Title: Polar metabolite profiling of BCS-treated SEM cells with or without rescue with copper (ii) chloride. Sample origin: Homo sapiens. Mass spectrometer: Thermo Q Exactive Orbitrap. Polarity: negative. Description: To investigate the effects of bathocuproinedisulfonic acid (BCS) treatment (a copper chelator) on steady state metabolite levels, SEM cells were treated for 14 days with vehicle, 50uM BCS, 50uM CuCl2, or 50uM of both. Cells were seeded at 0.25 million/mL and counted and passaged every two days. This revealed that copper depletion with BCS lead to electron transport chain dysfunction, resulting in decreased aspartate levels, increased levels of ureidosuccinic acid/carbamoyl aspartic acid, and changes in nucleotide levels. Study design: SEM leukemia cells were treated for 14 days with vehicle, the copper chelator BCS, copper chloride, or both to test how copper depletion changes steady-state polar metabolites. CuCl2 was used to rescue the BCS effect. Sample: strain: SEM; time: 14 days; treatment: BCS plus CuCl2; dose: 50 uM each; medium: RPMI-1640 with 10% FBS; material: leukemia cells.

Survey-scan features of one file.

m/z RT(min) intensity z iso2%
426.889 3.64 1.5e6 - -
427.015 3.64 6.1e5 - -
426.860 3.64 5.8e5 - -
152.971 3.64 1.9e6 - -
143.966 3.64 6.2e5 - -
108.975 3.64 6.2e5 - -
260.923 3.64 5.6e5 - -
84.975 3.64 3.6e5 - -
98.991 3.64 3.5e5 - -
73.029 3.64 3.4e5 - -
233.155 3.64 3.1e5 - -
431.933 3.66 3.4e5 - -
394.987 3.67 1.8e6 - -
185.960 3.67 1.4e6 - -
212.965 3.67 1.2e6 - -
844.898 3.67 7.6e5 - -
384.943 3.67 6.4e5 - -
99.009 3.67 5.7e5 - -
150.986 3.67 3.7e5 - -
391.186 3.67 3.6e5 - -
170.980 3.67 3.3e5 - -
200.956 3.69 1.3e6 - -
164.018 3.69 9.3e5 - -
92.014 3.69 8.0e5 - -
187.960 3.69 5.6e5 - -
231.955 3.69 5.0e5 - -
812.924 3.71 1.5e6 - -
113.960 3.71 1.2e6 - -
302.966 3.71 8.4e5 - -
230.962 3.71 8.4e5 - -
106.996 3.74 9.2e5 - -
275.013 3.74 7.9e5 - -
277.995 3.76 1.2e6 - -
394.881 3.76 8.6e5 - -
144.959 3.76 8.1e5 - -
155.962 3.79 9.8e5 - -
84.975 3.79 6.4e5 - -
167.988 3.79 6.0e5 - -
395.049 3.81 1.1e6 - -
156.966 3.81 1.3e6 - -
87.996 3.81 1.2e6 - -
153.988 3.81 1.1e6 - -
259.971 3.81 1.0e6 - -
154.995 3.81 8.4e5 - -
395.165 3.83 1.6e6 - -
395.189 3.83 1.3e6 - -
214.995 3.84 8.5e5 - -
261.958 3.86 1.6e6 - -
306.843 3.86 8.4e5 - -
494.890 3.86 8.1e5 - -
257.865 3.88 2.1e6 - -
87.996 3.88 1.9e6 - -
398.804 3.88 1.3e6 - -
184.957 3.88 1.2e6 - -
416.947 3.88 1.2e6 - -
260.007 3.88 1.1e6 - -
184.023 3.91 1.1e6 - -
259.971 3.93 1.9e6 - -
188.984 3.93 1.7e6 - -
391.179 3.93 1.5e6 - -
352.981 3.93 1.4e6 - -
189.979 3.93 9.4e5 - -
229.974 3.95 1.0e6 - -
260.003 3.96 1.3e6 - -
88.106 3.96 1.3e6 - -
255.977 3.96 7.3e5 - -
260.969 3.98 2.1e6 - -
229.016 3.98 1.4e6 - -
154.996 3.98 1.3e6 - -
120.999 3.98 1.2e6 - -
262.988 4.00 1.1e6 - -
259.949 4.02 6.0e5 - -
153.988 4.03 2.0e6 - -
226.008 4.03 2.0e6 - -
126.986 4.05 1.6e6 - -
247.977 4.05 1.2e6 - -
236.968 4.05 1.1e6 - -
430.934 4.07 1.2e6 - -
335.016 4.08 1.8e6 - -
199.991 4.08 1.2e6 - -
185.961 4.08 1.1e6 - -
293.967 4.10 2.0e6 - -
94.996 4.10 1.8e6 - -
184.023 4.10 1.5e6 - -
173.007 4.10 1.5e6 - -
260.093 4.10 1.1e6 - -
398.804 4.13 2.0e6 - -
795.941 4.13 1.7e6 - -
391.184 4.13 1.6e6 - -
395.050 4.15 2.1e6 - -
229.016 4.15 1.4e6 - -
168.045 4.15 1.2e6 - -
263.972 4.20 2.0e6 - -
138.942 4.20 1.8e6 - -
259.949 4.22 6.8e5 - -
259.094 4.22 1.5e6 - -
154.996 4.25 1.9e6 - -
176.984 4.25 1.7e6 - -
176.017 4.25 1.6e6 - -
275.013 4.25 9.8e5 - -
148.994 4.27 2.1e6 - -
88.107 4.27 1.7e6 - -
307.128 4.27 1.1e6 - -
218.990 4.30 2.1e6 - -
325.998 4.32 1.8e6 - -
352.981 4.35 2.0e6 - -
257.937 4.36 2.0e6 - -
273.965 4.39 5.8e5 - -
305.978 4.39 2.0e6 - -
138.942 4.39 1.9e6 - -
236.969 4.39 1.2e6 - -
391.180 4.42 2.0e6 - -
78.906 4.42 1.3e6 - -
307.022 4.44 2.0e6 - -
275.013 4.44 1.4e6 - -
258.026 4.49 1.9e6 - -
352.981 4.49 1.9e6 - -
391.175 4.49 1.9e6 - -
229.974 4.52 1.7e6 - -
307.129 4.52 1.5e6 - -
335.016 4.52 1.4e6 - -
176.984 4.54 1.4e6 - -
241.975 4.56 2.0e6 - -
170.958 4.56 1.8e6 - -
303.958 4.58 1.2e6 - -
141.985 4.59 1.9e6 - -
126.986 4.61 2.1e6 - -
306.842 4.61 1.7e6 - -
260.004 4.64 2.0e6 - -
244.008 4.64 1.6e6 - -
228.008 4.66 2.2e6 - -
138.942 4.66 1.9e6 - -
307.127 4.66 1.3e6 - -
246.985 4.71 2.1e6 - -
75.009 4.71 2.0e6 - -
398.812 4.73 1.5e6 - -
261.194 4.73 1.2e6 - -
335.016 4.75 1.5e6 - -
260.095 4.76 1.5e6 - -
263.972 4.78 2.0e6 - -
236.969 4.78 1.9e6 - -
259.095 4.81 1.6e6 - -
243.988 4.83 1.9e6 - -
154.995 4.86 1.8e6 - -
75.009 4.86 1.2e6 - -
335.016 4.93 1.7e6 - -
275.013 4.95 1.3e6 - -
78.905 4.98 1.6e6 - -
236.969 4.98 1.6e6 - -
395.759 4.98 1.5e6 - -
263.972 5.00 1.3e6 - -
108.003 5.03 1.8e6 - -
247.977 5.12 1.9e6 - -
241.974 5.12 1.9e6 - -
399.960 5.20 1.5e6 - -
263.972 5.22 1.9e6 - -
391.185 5.26 2.0e6 - -
201.996 5.27 1.9e6 - -
395.759 5.27 1.5e6 - -
273.965 5.29 7.9e5 - -
76.748 5.39 1.3e6 - -
218.990 5.41 2.2e6 - -
275.013 5.41 2.0e6 - -
140.990 5.41 1.9e6 - -
78.906 5.53 1.5e6 - -
228.008 5.56 2.2e6 - -
395.757 5.56 2.0e6 - -
243.989 5.58 1.9e6 - -
229.974 5.60 1.3e6 - -
88.218 5.63 1.5e6 - -
247.977 5.66 1.9e6 - -
229.974 5.70 2.1e6 - -
78.905 5.73 1.8e6 - -
233.976 5.80 2.0e6 - -
259.949 5.82 1.3e6 - -
241.974 5.83 1.7e6 - -
120.999 5.85 2.2e6 - -
263.972 5.87 1.6e6 - -
243.989 5.90 1.8e6 - -
273.999 5.90 1.2e6 - -
416.946 5.92 1.1e6 - -
241.036 5.92 6.7e5 - -
307.129 5.92 5.8e5 - -
123.015 5.95 1.8e6 - -
183.000 5.97 1.2e6 - -
154.996 5.97 6.3e5 - -
494.890 5.97 5.2e5 - -
394.748 5.99 2.0e6 - -
255.233 6.00 1.9e6 - -
379.978 6.00 1.3e6 - -
91.022 6.00 1.0e6 - -
139.005 6.00 5.2e5 - -
378.970 6.02 6.8e5 - -
399.960 6.02 4.0e5 - -
625.952 6.02 1.2e6 - -
226.009 6.02 6.1e5 - -
395.180 6.05 1.5e6 - -
115.076 6.05 1.1e6 - -
166.054 6.05 9.1e5 - -
258.094 6.05 6.2e5 - -
